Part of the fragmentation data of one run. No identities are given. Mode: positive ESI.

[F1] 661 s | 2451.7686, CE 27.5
mz,intensity
184.074,13
198.090,10
341.307,5
649.518,100
650.522,18
651.525,4
667.410,4
773.512,45
774.509,6
782.577,4
832.584,40
833.588,11

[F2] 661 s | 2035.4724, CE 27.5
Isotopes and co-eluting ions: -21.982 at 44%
mz,intensity
146.982,22
184.074,15
198.089,9
341.307,5
625.518,14
627.539,9
649.519,100
650.527,17
749.513,7
773.512,39
774.517,8
808.588,8
832.585,31
833.592,8

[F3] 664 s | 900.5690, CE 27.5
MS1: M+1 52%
mz,intensity
86.097,28
146.982,51
341.306,5
627.540,9
649.519,100
773.513,30
832.584,18

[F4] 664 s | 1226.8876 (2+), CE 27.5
mz,intensity
184.074,72
625.517,20
626.526,15
627.536,13
649.520,100
650.522,66
651.529,14
749.514,15
773.511,34
774.513,23
808.590,15
809.590,14
832.588,42
833.589,27

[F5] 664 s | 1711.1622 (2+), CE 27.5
mz,intensity
627.535,8
649.519,100
650.522,43
651.535,5
773.512,63
774.516,25
832.587,82
833.592,45
834.594,5
915.134,4
1700.364,6
2190.333,5
2858.602,6
3330.918,5

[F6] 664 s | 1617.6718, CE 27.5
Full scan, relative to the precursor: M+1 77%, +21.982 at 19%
mz,intensity
146.982,36
184.073,12
599.506,13
625.515,17
627.542,8
649.518,100
650.521,23
723.493,10
749.512,9
773.510,33
774.517,8
782.577,8
832.584,32
833.584,9

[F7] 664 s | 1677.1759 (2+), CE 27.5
mz,intensity
649.518,100
650.525,36
651.541,6
773.512,60
774.517,23
832.431,5
832.586,71
833.593,29
834.596,5
1118.096,5
1642.205,5

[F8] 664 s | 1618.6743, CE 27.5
mz,intensity
146.982,56
184.074,14
198.090,9
603.536,18
625.518,52
627.534,11
649.519,100
650.521,24
749.512,28
773.512,37
774.513,11
808.583,20
832.585,33
833.585,8

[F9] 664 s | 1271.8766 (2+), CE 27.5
mz,intensity
419.018,4
627.535,8
649.519,100
650.525,31
739.444,5
747.292,5
773.510,51
774.518,20
832.585,67
833.583,19
1078.753,5
2028.089,5
2364.852,6
2428.941,6

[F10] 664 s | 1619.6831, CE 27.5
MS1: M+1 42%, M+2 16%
mz,intensity
146.982,18
184.074,100
198.090,5
625.518,12
626.521,8
649.519,22
650.523,18
749.513,5
750.515,5
773.509,9
774.523,8
808.585,4
809.594,4
810.601,6

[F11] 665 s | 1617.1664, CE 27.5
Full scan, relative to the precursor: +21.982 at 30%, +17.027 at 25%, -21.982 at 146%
mz,intensity
127.596,6
141.182,7
146.982,37
184.074,24
205.579,9
231.099,9
343.876,10
599.502,15
625.520,14
649.517,100
650.527,14
680.949,12
773.520,40
832.587,37

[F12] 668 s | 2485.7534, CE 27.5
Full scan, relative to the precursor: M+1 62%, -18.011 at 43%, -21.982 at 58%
mz,intensity
179.383,10
184.074,100
230.906,13
311.599,11
328.908,13
598.997,15
625.523,29
626.534,17
764.986,15
1098.087,16
1268.694,16
1440.664,19
1588.739,16
2436.720,25

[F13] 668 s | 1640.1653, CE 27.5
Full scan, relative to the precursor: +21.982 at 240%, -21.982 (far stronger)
mz,intensity
135.190,21
142.066,20
146.982,21
158.748,23
169.396,22
175.399,22
184.073,31
194.356,29
305.724,31
436.788,34
562.958,33
625.522,100
808.585,47
879.358,38

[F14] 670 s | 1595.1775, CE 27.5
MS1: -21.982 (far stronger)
mz,intensity
146.982,66
184.074,37
198.090,8
465.241,5
603.536,26
604.540,16
625.518,100
626.522,51
749.511,49
750.515,31
808.584,42
809.588,30

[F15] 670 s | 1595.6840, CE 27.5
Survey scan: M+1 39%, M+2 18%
mz,intensity
146.982,42
184.074,100
198.089,7
603.537,13
604.540,10
625.518,50
626.522,36
749.512,25
750.514,21
808.585,22
809.589,20
810.601,5

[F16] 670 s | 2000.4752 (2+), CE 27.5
mz,intensity
603.536,16
625.519,81
626.520,27
627.530,7
649.520,22
650.523,9
749.512,63
750.514,24
773.511,14
808.585,100
809.588,44
810.599,7
832.584,20
833.589,10

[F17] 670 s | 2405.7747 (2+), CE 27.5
mz,intensity
603.540,15
625.520,63
626.523,19
649.516,31
749.511,58
750.515,23
773.511,24
774.513,11
775.521,9
808.585,100
809.590,44
810.593,11
832.584,28
833.591,15

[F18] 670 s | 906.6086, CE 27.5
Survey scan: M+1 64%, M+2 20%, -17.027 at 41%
mz,intensity
73.094,8
91.952,100
305.370,8
330.799,9
489.384,9
662.415,9
720.261,10

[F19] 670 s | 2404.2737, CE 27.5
mz,intensity
184.074,24
198.089,17
507.377,20
603.537,18
604.547,12
625.518,100
626.524,22
649.518,52
749.512,63
750.519,19
808.582,69
832.597,17
843.555,12
2076.316,13

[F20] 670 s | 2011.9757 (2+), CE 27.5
mz,intensity
603.544,26
625.518,63
626.521,24
649.524,58
749.513,52
773.509,26
808.590,100
809.591,34
832.592,48
863.086,18
2844.141,20
3785.225,25

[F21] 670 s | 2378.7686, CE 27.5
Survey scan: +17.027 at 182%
mz,intensity
184.074,100
198.090,25
502.330,24
503.335,8
506.363,18
603.540,16
625.516,27
749.515,19
806.082,14
808.590,19
809.595,10
824.556,15
1198.883,17
1591.701,8

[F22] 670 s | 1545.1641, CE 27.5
mz,intensity
145.205,5
155.550,4
184.074,100
185.078,6
328.584,5
438.042,6
521.112,6

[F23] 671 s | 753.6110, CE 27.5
mz,intensity
91.951,18
184.074,100

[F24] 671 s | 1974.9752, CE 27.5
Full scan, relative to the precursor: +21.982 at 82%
mz,intensity
146.982,37
184.074,100
357.830,10
599.503,13
603.537,23
625.521,94
626.523,24
676.853,13
749.516,52
750.516,15
808.587,44
809.593,20
810.646,14
1184.555,14

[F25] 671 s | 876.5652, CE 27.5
mz,intensity
73.104,8
84.984,8
86.097,40
91.949,33
146.982,100
603.534,26
625.517,89
749.507,35
808.582,30

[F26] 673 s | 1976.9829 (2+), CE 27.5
mz,intensity
603.537,13
625.518,60
626.521,17
749.511,50
750.514,16
786.603,38
787.608,14
800.617,7
808.585,100
809.588,30
810.595,4
1572.200,6
1594.172,8
1595.173,5

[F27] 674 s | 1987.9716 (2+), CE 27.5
mz,intensity
603.537,15
604.539,5
625.518,75
626.523,19
749.512,65
750.515,19
808.585,100
809.588,35
810.591,4
1594.188,7
1595.181,5

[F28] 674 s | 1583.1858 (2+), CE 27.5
mz,intensity
502.331,20
506.362,7
603.536,20
604.539,8
625.519,83
626.522,34
749.512,61
750.517,27
786.603,44
787.608,23
808.585,100
809.588,50
810.593,6
1573.196,7

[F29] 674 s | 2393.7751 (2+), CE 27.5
mz,intensity
603.538,13
625.518,61
626.523,18
649.517,12
749.512,53
750.515,20
773.514,9
808.585,100
809.589,40
810.586,7
832.588,16
833.589,6
1594.200,9
1595.187,7

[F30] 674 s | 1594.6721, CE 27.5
mz,intensity
146.982,50
198.090,6
465.239,5
603.537,27
625.519,100
626.522,12
749.512,51
750.515,8
808.585,47
809.589,6

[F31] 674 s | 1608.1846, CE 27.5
mz,intensity
146.982,100
184.074,92
210.388,16
285.269,17
601.889,17
603.540,29
625.518,54
626.525,44
649.521,22
749.113,21
749.515,48
750.518,36
808.586,52
809.592,22

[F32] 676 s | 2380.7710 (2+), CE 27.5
mz,intensity
603.536,12
625.518,59
626.521,12
749.512,54
750.514,13
808.585,100
809.588,25
1594.183,10
1595.191,5

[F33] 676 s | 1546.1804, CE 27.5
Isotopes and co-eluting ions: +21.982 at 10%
mz,intensity
184.074,100
185.078,6

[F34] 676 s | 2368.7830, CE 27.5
mz,intensity
184.074,100
198.089,8
599.504,5
603.536,12
625.518,36
626.525,11
749.513,25
750.514,5
782.571,4
786.608,7
808.584,36
809.586,14

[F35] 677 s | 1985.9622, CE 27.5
mz,intensity
184.074,56
198.090,59
502.330,100
503.335,36
506.361,70
603.540,27
625.519,25
749.521,16
806.077,42
806.576,21
808.587,18
824.553,20
1198.879,25
1199.382,17

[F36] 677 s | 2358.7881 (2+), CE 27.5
mz,intensity
786.603,100
787.608,23
800.619,4
1572.193,25
1573.196,14

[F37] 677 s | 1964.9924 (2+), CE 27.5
mz,intensity
786.603,100
787.606,32
800.624,5
1572.200,20
1573.197,15

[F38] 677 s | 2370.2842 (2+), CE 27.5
mz,intensity
603.535,11
625.518,48
626.523,13
749.512,51
750.514,16
786.604,35
787.607,17
800.619,6
808.585,100
809.587,39
810.590,7
1572.197,6
1594.185,12
1595.183,11

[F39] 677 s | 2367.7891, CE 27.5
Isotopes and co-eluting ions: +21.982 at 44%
mz,intensity
184.074,100
198.089,8
599.506,6
603.538,12
625.519,39
626.523,10
749.512,26
750.518,10
786.603,12
787.606,5
808.581,30
809.590,11
925.757,5
1958.561,5

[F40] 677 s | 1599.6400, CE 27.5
mz,intensity
184.074,100
185.077,8

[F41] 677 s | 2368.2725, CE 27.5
mz,intensity
184.074,100
185.077,5
198.089,9
603.537,13
625.520,57
626.524,14
723.494,6
749.510,27
750.517,10
782.565,5
786.602,9
808.587,40
809.590,17
2118.253,4

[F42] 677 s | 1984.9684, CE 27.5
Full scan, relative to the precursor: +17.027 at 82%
mz,intensity
184.074,81
198.089,53
502.330,100
503.336,29
506.361,62
603.539,41
663.443,23
765.481,21
805.587,30
806.086,32
820.527,22
824.556,48
1104.781,24
1198.381,38

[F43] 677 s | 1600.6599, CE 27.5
mz,intensity
184.074,100
185.078,12
198.090,4
502.332,7

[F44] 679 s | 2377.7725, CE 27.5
mz,intensity
166.683,7
184.074,100
184.299,7
187.612,8
198.089,25
253.681,10
502.333,25
625.522,40
626.520,17
749.513,27
808.576,24

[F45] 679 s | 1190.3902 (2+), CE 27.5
mz,intensity
184.074,100
502.331,5
603.538,8
625.518,29
626.526,11
749.513,21
750.517,7
786.601,11
808.584,23
809.588,8

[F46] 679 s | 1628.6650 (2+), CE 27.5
mz,intensity
389.669,4
457.674,5
511.532,5
603.538,19
625.518,75
626.521,15
749.513,63
750.520,13
808.584,100
809.584,25
1049.151,5
1594.175,7
1978.110,6
2842.219,7

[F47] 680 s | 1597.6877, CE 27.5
mz,intensity
146.982,9
184.074,100
185.078,6
625.518,5
626.522,8
627.524,5

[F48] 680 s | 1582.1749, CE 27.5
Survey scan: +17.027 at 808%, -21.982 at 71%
mz,intensity
146.982,37
184.074,100
185.076,8
229.472,8
258.853,8
300.460,8
324.571,8
361.020,9
603.536,17
625.517,55
683.059,10
723.498,11
749.512,30
808.587,25

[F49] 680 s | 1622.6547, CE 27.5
mz,intensity
146.982,6
184.074,100
603.539,6
625.522,6
786.607,4
808.587,5

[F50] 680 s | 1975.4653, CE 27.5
mz,intensity
146.982,57
184.074,89
198.091,15
599.502,18
603.539,28
625.518,100
626.523,36
723.509,11
729.076,10
749.516,67
750.521,16
782.569,14
808.589,77
809.592,28

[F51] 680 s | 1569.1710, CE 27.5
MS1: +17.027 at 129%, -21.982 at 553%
mz,intensity
146.981,35
184.074,100
378.702,13
461.398,12
471.574,12
505.241,14
599.503,23
600.502,18
625.519,23
735.256,15
749.506,16
783.579,15
975.285,15
997.251,14

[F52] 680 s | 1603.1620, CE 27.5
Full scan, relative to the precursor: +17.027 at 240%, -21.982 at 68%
mz,intensity
111.456,11
146.982,43
154.901,13
162.957,17
184.074,100
231.595,14
625.521,66
808.586,26
809.589,24
1150.448,26

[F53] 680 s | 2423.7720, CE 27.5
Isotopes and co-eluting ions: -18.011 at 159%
mz,intensity
184.074,19
198.089,24
465.239,18
541.636,17
603.541,37
604.538,20
625.520,100
626.524,40
749.516,76
750.515,36
808.588,95
809.587,44
903.007,18
917.273,18

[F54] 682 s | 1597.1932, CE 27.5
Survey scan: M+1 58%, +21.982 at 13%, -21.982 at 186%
mz,intensity
146.982,18
184.074,100
185.077,6
604.542,4
625.519,16
626.522,16
627.525,8
749.512,6
750.516,9
751.516,5
808.586,6
809.587,7
810.594,6

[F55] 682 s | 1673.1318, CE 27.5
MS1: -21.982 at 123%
mz,intensity
146.982,41
174.158,19
184.074,94
205.377,18
245.246,19
249.470,19
256.427,18
260.395,20
454.630,26
507.021,30
603.543,26
625.522,100
749.510,51
795.577,31

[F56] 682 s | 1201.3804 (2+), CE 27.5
mz,intensity
603.537,22
604.541,6
625.519,100
626.523,26
749.512,63
750.515,22
808.586,71
809.588,25

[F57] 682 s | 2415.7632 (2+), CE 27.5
mz,intensity
603.538,10
625.519,54
626.524,22
627.526,6
749.515,58
750.517,24
751.530,6
808.585,100
809.588,48
810.604,11
1016.646,4
1594.164,12
1595.183,11
2327.822,5

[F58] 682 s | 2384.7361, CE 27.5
mz,intensity
184.074,41
198.090,11
465.241,8
603.537,26
604.544,14
625.519,100
626.521,55
627.523,18
749.513,54
750.515,32
751.516,12
808.585,67
809.588,48
810.594,14

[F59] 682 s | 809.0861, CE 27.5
mz,intensity
81.070,4
86.097,35
91.951,8
95.086,4
146.982,100
184.074,5
465.233,4
603.537,17
625.518,42
749.513,10

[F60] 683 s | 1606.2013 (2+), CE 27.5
mz,intensity
503.920,12
598.842,13
603.541,18
625.516,100
626.527,14
649.517,25
749.512,72
773.507,19
808.590,100
820.599,16
832.593,22
835.990,13
2432.415,16
2659.174,16

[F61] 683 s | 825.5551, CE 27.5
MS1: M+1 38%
mz,intensity
86.097,11
91.952,30
162.956,22
184.074,100
185.078,10

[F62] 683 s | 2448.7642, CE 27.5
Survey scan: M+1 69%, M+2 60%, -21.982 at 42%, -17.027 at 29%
mz,intensity
184.074,13
289.936,10
495.554,12
532.032,11
603.539,17
625.520,100
626.523,16
636.437,13
749.516,68
808.583,85
809.602,22
966.659,13
1074.726,15
2213.024,15

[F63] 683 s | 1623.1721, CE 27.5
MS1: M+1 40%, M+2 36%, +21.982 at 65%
mz,intensity
146.982,9
184.074,100
185.077,6
625.514,11
749.517,8
808.590,9

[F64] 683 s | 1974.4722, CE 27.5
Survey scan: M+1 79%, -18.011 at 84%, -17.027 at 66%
mz,intensity
139.258,7
146.982,53
147.480,8
148.206,6
184.074,53
198.091,10
199.794,8
625.519,100
626.524,21
749.518,44
808.578,56
809.594,22
852.035,11
972.158,12

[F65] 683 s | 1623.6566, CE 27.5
mz,intensity
146.982,14
184.074,100
185.078,7
507.252,5
507.324,4
603.541,8
625.519,22
626.530,7
749.516,15
750.522,5
808.584,11
809.599,5

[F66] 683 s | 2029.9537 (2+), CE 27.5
mz,intensity
603.542,18
625.517,72
626.527,20
749.507,51
750.515,16
808.585,100
809.586,41
810.593,8
1594.154,8
1835.592,8
2148.616,8
3097.548,9
3611.715,8
3672.885,8

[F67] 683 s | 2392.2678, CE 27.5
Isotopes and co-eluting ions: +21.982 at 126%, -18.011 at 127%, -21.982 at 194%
mz,intensity
184.074,68
198.089,15
272.083,13
546.271,14
603.541,35
625.522,100
626.527,32
649.518,17
749.513,62
808.588,81
809.590,34
1060.419,16
2179.644,16
2284.997,19

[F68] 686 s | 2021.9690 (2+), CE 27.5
mz,intensity
603.538,13
604.541,5
625.518,56
626.520,14
749.513,53
750.515,16
808.585,100
809.589,39
1594.183,7
1595.171,8

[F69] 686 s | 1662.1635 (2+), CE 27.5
mz,intensity
603.539,12
625.519,62
626.523,4
749.511,54
750.515,5
808.585,100
809.588,7
1594.185,4
2560.180,4

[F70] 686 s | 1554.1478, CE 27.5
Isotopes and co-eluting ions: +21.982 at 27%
mz,intensity
184.074,100
786.604,4

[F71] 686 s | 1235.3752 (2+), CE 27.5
mz,intensity
603.537,21
604.540,6
625.519,100
626.523,25
749.511,74
750.517,22
808.585,100
809.589,33

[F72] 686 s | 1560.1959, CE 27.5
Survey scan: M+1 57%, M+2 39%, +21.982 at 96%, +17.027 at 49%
mz,intensity
170.038,6
184.074,100
255.499,5
294.775,5
430.852,6
814.906,7

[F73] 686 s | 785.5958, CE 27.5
mz,intensity
86.097,4
91.948,4
91.954,6
184.074,100

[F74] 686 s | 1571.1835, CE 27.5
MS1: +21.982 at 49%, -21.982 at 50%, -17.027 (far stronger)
mz,intensity
146.982,4
184.074,100
786.606,6

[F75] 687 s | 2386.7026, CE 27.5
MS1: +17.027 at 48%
mz,intensity
184.074,28
215.220,8
269.567,11
278.170,11
603.540,17
625.517,100
626.527,46
749.508,48
750.523,33
808.585,59
809.591,38
816.963,13
1915.782,15
1978.639,17

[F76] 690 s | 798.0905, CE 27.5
mz,intensity
86.097,5
91.950,7
184.074,100

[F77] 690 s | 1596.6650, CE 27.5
mz,intensity
146.982,36
184.074,100
198.089,4
603.536,10
604.541,13
625.519,35
626.522,39
627.524,12
749.511,16
750.515,20
751.520,11
808.586,15
809.587,20
810.593,11

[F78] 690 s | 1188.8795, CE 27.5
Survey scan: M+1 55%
mz,intensity
86.097,41
91.947,21
91.954,65
146.982,100
506.876,12
599.499,15
625.516,42
626.519,23
711.350,12
724.280,11
762.561,11
771.365,12
782.795,13
942.252,14

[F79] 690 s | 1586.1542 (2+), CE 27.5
mz,intensity
247.087,19
462.582,22
625.520,83
626.523,42
632.520,20
712.372,28
749.514,73
750.515,42
786.604,26
808.585,100
809.592,53
1715.520,30
2401.838,32

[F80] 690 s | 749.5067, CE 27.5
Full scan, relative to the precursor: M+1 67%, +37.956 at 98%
mz,intensity
91.952,17
95.086,4
146.982,40
157.895,4
184.074,100
185.077,13
603.533,8
625.516,8
674.135,5

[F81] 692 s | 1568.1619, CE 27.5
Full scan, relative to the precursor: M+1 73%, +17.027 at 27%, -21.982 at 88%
mz,intensity
129.904,18
132.321,16
146.982,98
158.914,18
184.074,51
262.041,18
599.504,31
625.522,100
650.776,27
723.501,44
749.513,68
782.575,39
808.589,38
864.920,28

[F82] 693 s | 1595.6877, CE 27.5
mz,intensity
146.982,70
184.074,18
198.090,9
603.537,25
604.541,21
625.519,100
626.522,70
627.525,4
749.512,47
750.516,42
808.587,38
809.590,40

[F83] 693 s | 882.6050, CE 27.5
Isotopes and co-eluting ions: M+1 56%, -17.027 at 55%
mz,intensity
91.951,100
93.099,24
107.935,25
129.975,27
146.983,31
149.119,26
199.047,32
324.803,26

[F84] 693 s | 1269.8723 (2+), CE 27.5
mz,intensity
370.310,10
498.835,10
603.543,14
611.100,9
625.521,67
626.526,24
677.845,10
749.515,59
750.514,20
808.584,100
809.594,33
942.202,10
1431.382,11
1493.823,11

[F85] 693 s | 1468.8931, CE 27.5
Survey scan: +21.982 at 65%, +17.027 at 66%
mz,intensity
148.987,35
176.827,30
186.076,43
204.088,100
308.103,31
351.759,33
545.719,34
626.511,33
808.574,37
1005.459,33
1172.025,33

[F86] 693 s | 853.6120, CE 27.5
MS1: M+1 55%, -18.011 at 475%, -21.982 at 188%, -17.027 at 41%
mz,intensity
91.947,36
91.953,100
99.864,30
466.716,32
505.599,32

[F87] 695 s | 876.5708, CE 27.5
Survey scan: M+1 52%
mz,intensity
86.097,34
91.951,4
146.982,100
603.537,23
625.519,81
749.512,32
808.586,25

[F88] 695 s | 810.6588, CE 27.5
mz,intensity
86.097,6
146.982,5
184.074,100

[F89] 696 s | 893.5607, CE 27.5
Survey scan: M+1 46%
mz,intensity
86.097,38
91.951,29
146.982,100
395.742,7
577.436,8
603.536,29
611.870,7
625.519,81
669.752,8
709.967,8
710.577,18
749.514,48
779.584,9
808.585,30

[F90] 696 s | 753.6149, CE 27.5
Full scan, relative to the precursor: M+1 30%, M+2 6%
mz,intensity
91.951,7
184.074,100

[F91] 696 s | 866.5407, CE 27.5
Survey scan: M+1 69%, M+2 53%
mz,intensity
86.097,46
91.953,38
146.982,100
328.721,12
398.131,13
438.369,10
460.849,10
527.077,11
603.538,23
625.517,66
749.509,37
808.579,28
809.943,11

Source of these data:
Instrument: Thermo Q Exactive Orbitrap
Run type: pooled QC
Sample: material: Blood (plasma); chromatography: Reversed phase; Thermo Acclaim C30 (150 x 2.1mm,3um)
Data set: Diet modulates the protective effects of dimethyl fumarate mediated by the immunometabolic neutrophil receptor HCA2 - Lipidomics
